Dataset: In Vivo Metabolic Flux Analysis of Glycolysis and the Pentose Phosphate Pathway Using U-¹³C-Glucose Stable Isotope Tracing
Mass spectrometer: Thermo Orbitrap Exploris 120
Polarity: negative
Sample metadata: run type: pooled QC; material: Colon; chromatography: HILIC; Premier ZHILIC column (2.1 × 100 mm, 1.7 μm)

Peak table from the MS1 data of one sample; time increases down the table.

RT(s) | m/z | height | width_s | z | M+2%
395 | 610.042 | 7.9e4 | 5 | - | -
395 | 783.004 | 7.9e4 | 3 | - | -
395 | 751.052 | 7.5e4 | 3 | 1 | -
395 | 918.534 | 7.1e4 | 2 | 1 | -
395 | 722.984 | 6.4e4 | 3 | - | -
395 | 741.993 | 6.3e4 | 3 | - | -
395 | 915.011 | 5.9e4 | 5 | - | -
395 | 889.075 | 5.5e4 | 2 | - | -
395 | 695.023 | 5.3e4 | 2 | - | -
395 | 742.991 | 5.1e4 | 3 | 1 | -
395 | 486.459 | 4.5e4 | 4 | 2 | -
395 | 788.021 | 4.0e4 | 3 | - | -
395 | 867.004 | 3.9e4 | 3 | 1 | -
395 | 603.972 | 3.4e4 | 4 | 2 | -
395 | 746.962 | 3.4e4 | 2 | - | -
395 | 485.460 | 3.3e4 | 3 | - | -
395 | 696.022 | 3.3e5 | 3 | 2 | -
395 | 785.001 | 3.0e5 | 4 | 1 | -
395 | 695.523 | 1.6e5 | 3 | - | -
395 | 765.037 | 1.5e5 | 4 | - | -
395 | 678.053 | 1.3e5 | 2 | - | -
395 | 1030.056 | 1.2e5 | 3 | 2 | -
395 | 708.015 | 1.1e5 | 4 | 1 | -
395 | 582.999 | 9.1e4 | 3 | - | -
395 | 750.053 | 8.6e4 | 3 | - | -
395 | 1021.074 | 8.3e4 | 7 | - | -
395 | 916.008 | 8.0e4 | 4 | - | -
395 | 917.004 | 7.7e4 | 4 | - | -
395 | 707.512 | 6.1e4 | 2 | 1 | -
395 | 917.534 | 5.8e4 | 2 | - | -
395 | 1042.045 | 5.4e4 | 2 | - | -
395 | 851.128 | 5.2e4 | 4 | - | -
395 | 900.564 | 5.1e4 | 2 | - | -
395 | 749.054 | 5.0e4 | 5 | - | -
395 | 766.989 | 4.7e4 | 4 | - | -
395 | 803.994 | 4.0e4 | 3 | - | -
395 | 706.514 | 3.4e4 | 2 | - | -
395 | 802.994 | 3.3e4 | 3 | - | -
395 | 820.597 | 3.1e4 | 2 | - | -
396 | 691.042 | 2.7e5 | 5 | 1 | 19
396 | 678.553 | 2.6e5 | 3 | 2 | -
396 | 1013.587 | 2.1e5 | 2 | 2 | -
396 | 680.050 | 1.8e5 | 4 | 1 | -
396 | 1015.085 | 1.0e5 | 5 | 2 | -
396 | 1012.590 | 9.9e4 | 4 | - | -
396 | 485.562 | 9.7e4 | 7 | 2 | -
396 | 486.561 | 8.1e4 | 10 | 2 | -
396 | 1033.057 | 5.4e4 | 2 | 2 | -
396 | 910.045 | 4.8e4 | 2 | - | -
396 | 614.985 | 4.3e4 | 2 | - | -
396 | 1012.087 | 4.0e4 | 2 | - | -
396 | 820.494 | 3.7e4 | 3 | 2 | -
396 | 1023.571 | 3.6e4 | 2 | - | -
396 | 736.527 | 3.4e4 | 3 | - | -
396 | 554.123 | 2.8e5 | 4 | 1 | -
396 | 1004.096 | 2.7e5 | 6 | 2 | -
396 | 650.593 | 1.5e5 | 6 | - | -
396 | 686.540 | 1.1e5 | 7 | 2 | -
396 | 889.573 | 1.1e5 | 3 | 2 | -
396 | 996.114 | 7.6e4 | 4 | - | -
396 | 599.097 | 7.2e4 | 5 | - | -
396 | 690.541 | 6.3e4 | 2 | - | -
396 | 661.082 | 6.1e4 | 6 | - | -
396 | 414.971 | 4.2e4 | 3 | - | -
396 | 916.212 | 3.7e4 | 2 | - | -
396 | 1001.598 | 2.3e5 | 6 | 2 | -
396 | 635.123 | 1.6e5 | 7 | - | -
396 | 976.136 | 1.6e5 | 5 | 2 | -
396 | 972.132 | 1.5e5 | 6 | - | -
396 | 651.591 | 1.1e5 | 5 | 2 | -
396 | 661.126 | 8.4e4 | 5 | - | -
396 | 984.127 | 7.5e4 | 6 | 2 | -
397 | 659.079 | 1.2e5 | 5 | - | -
397 | 995.111 | 1.1e5 | 5 | 2 | -
397 | 794.209 | 1.1e5 | 6 | - | -
397 | 427.053 | 9.6e4 | 5 | - | -
397 | 1005.595 | 8.2e4 | 4 | - | -
397 | 457.602 | 7.5e4 | 4 | - | -
397 | 992.615 | 6.5e4 | 5 | - | -
397 | 921.558 | 5.8e4 | 4 | - | -
397 | 393.968 | 5.4e4 | 5 | - | -
397 | 391.032 | 3.0e4 | 6 | - | -
397 | 973.135 | 2.4e5 | 5 | 2 | -
397 | 394.966 | 1.6e5 | 5 | - | -
397 | 1005.096 | 1.5e5 | 6 | - | -
397 | 658.080 | 1.1e5 | 5 | 2 | -
397 | 1023.127 | 8.8e4 | 4 | - | -
397 | 593.133 | 7.4e4 | 5 | - | -
397 | 709.114 | 6.5e4 | 5 | - | -
397 | 504.263 | 5.8e4 | 5 | - | -
397 | 850.129 | 4.7e4 | 8 | - | -
397 | 945.906 | 4.6e4 | 3 | - | -
398 | 651.094 | 2.9e5 | 6 | - | -
398 | 673.055 | 2.9e5 | 6 | 1 | -
398 | 945.681 | 7.9e4 | 3 | 2 | -
398 | 613.051 | 6.0e4 | 4 | - | -
398 | 860.091 | 4.5e4 | 3 | - | -
398 | 993.113 | 8.7e4 | 6 | - | -
398 | 631.058 | 7.7e4 | 5 | - | -
398 | 709.074 | 4.6e4 | 4 | - | -
399 | 482.101 | 2.1e5 | 4 | - | -
399 | 977.136 | 9.4e4 | 4 | - | -
399 | 903.117 | 8.8e4 | 2 | - | -
399 | 409.043 | 8.7e4 | 4 | - | -
399 | 410.563 | 8.6e4 | 3 | - | -
399 | 569.058 | 4.5e4 | 3 | - | -
399 | 975.136 | 3.5e5 | 5 | 2 | -
399 | 561.168 | 1.3e5 | 6 | - | -
399 | 585.046 | 9.4e4 | 3 | - | -
399 | 657.003 | 9.0e4 | 3 | - | -
399 | 987.125 | 7.5e4 | 5 | - | -
399 | 1006.096 | 4.8e4 | 6 | - | -
400 | 1001.098 | 1.5e5 | 5 | - | -
400 | 439.081 | 1.2e5 | 3 | - | -
400 | 639.138 | 1.1e5 | 4 | - | -
400 | 994.113 | 8.3e4 | 5 | - | -
400 | 859.089 | 6.6e4 | 7 | - | -
400 | 634.129 | 3.3e5 | 7 | - | -
400 | 705.019 | 2.7e5 | 9 | - | -
400 | 679.552 | 2.4e5 | 3 | 1 | -
400 | 1013.087 | 1.8e5 | 2 | - | -
400 | 616.981 | 1.8e5 | 3 | - | -
400 | 1014.586 | 1.5e5 | 3 | - | -
400 | 687.540 | 1.2e5 | 3 | 1 | 46
400 | 1021.573 | 1.0e5 | 7 | 2 | -
400 | 969.067 | 7.4e4 | 2 | 2 | -
400 | 1030.056 | 7.3e4 | 3 | 2 | -
400 | 1025.074 | 5.9e4 | 2 | - | -
400 | 686.038 | 5.8e4 | 3 | - | -
400 | 958.080 | 5.6e4 | 4 | 2 | -
400 | 662.082 | 5.4e4 | 3 | - | -
400 | 751.053 | 5.3e4 | 4 | - | -
400 | 737.026 | 5.3e4 | 2 | - | -
400 | 543.159 | 5.2e4 | 2 | - | -
400 | 634.034 | 5.0e4 | 3 | - | -
400 | 696.021 | 3.1e5 | 3 | 2 | -
400 | 706.018 | 2.6e5 | 8 | - | -
400 | 601.009 | 2.3e5 | 3 | 1 | -
400 | 652.004 | 1.6e5 | 2 | 2 | -
400 | 766.037 | 1.5e5 | 8 | 1 | -
400 | 724.980 | 1.4e5 | 4 | - | -
400 | 634.534 | 1.1e5 | 3 | 2 | -
400 | 986.536 | 9.8e4 | 2 | 2 | -
400 | 651.005 | 9.4e4 | 1 | - | -
400 | 722.983 | 8.9e4 | 3 | - | -
400 | 655.106 | 8.5e4 | 8 | - | -
400 | 879.169 | 7.6e4 | 3 | - | -
400 | 698.523 | 7.5e4 | 3 | 2 | -
400 | 1041.547 | 6.6e4 | 2 | 1 | -
400 | 917.006 | 6.4e4 | 3 | 1 | -
400 | 708.511 | 6.2e4 | 2 | 2 | -
400 | 916.008 | 6.0e4 | 3 | - | -
400 | 742.067 | 5.4e4 | 1 | - | -
400 | 662.495 | 5.3e4 | 2 | - | -
400 | 693.040 | 5.3e4 | 2 | - | -
400 | 851.128 | 5.0e4 | 2 | - | -
400 | 766.989 | 5.0e4 | 2 | - | -
400 | 866.122 | 4.8e4 | 5 | - | -
400 | 1043.046 | 4.5e4 | 2 | - | -
400 | 563.906 | 3.7e4 | 8 | - | -
400 | 915.010 | 3.7e4 | 2 | - | -
400 | 695.023 | 3.2e4 | 2 | - | -
400 | 715.998 | 3.0e4 | 2 | - | -
401 | 635.944 | 3.1e5 | 3 | 1 | 12
401 | 707.016 | 2.3e5 | 4 | - | -
401 | 634.946 | 2.2e5 | 3 | - | -
401 | 723.981 | 1.9e5 | 3 | - | -
401 | 651.504 | 1.3e5 | 2 | - | -
401 | 822.956 | 1.1e5 | 3 | 1 | 30
401 | 788.019 | 6.2e4 | 3 | 1 | -
401 | 767.988 | 6.0e4 | 8 | - | -
401 | 741.993 | 5.7e4 | 3 | - | -
401 | 561.908 | 5.3e4 | 9 | - | -
401 | 657.926 | 4.8e4 | 2 | - | -
401 | 690.543 | 4.2e4 | 2 | - | -
401 | 728.001 | 3.5e4 | 2 | - | -
401 | 638.961 | 3.1e4 | 2 | - | -
401 | 656.928 | 3.1e4 | 2 | - | -
401 | 785.001 | 2.9e5 | 4 | 1 | 24
401 | 784.002 | 2.6e5 | 4 | - | -
401 | 750.053 | 6.5e4 | 4 | - | -
401 | 783.004 | 6.4e4 | 3 | - | -
401 | 867.004 | 5.6e4 | 3 | 1 | -
401 | 866.006 | 4.6e4 | 3 | - | -
401 | 497.936 | 4.2e4 | 5 | - | -
401 | 726.978 | 4.1e4 | 3 | - | -
401 | 740.994 | 3.7e4 | 3 | - | -
401 | 486.459 | 3.5e4 | 2 | - | -
402 | 821.957 | 7.6e4 | 4 | - | -
402 | 961.961 | 4.0e4 | 3 | - | -
402 | 745.962 | 3.2e4 | 4 | - | -
408 | 929.300 | 3.6e4 | 7 | - | -
412 | 411.936 | 6.6e4 | 101 | - | -
412 | 704.209 | 3.1e4 | 7 | 2 | -
415 | 724.722 | 3.4e4 | 8 | 2 | -
418 | 405.984 | 3.2e4 | 12 | - | -
419 | 406.982 | 3.0e4 | 10 | - | -
425 | 597.919 | 6.3e4 | 8 | - | -
425 | 482.981 | 3.0e4 | 8 | 1 | -
426 | 458.929 | 9.2e4 | 8 | - | -
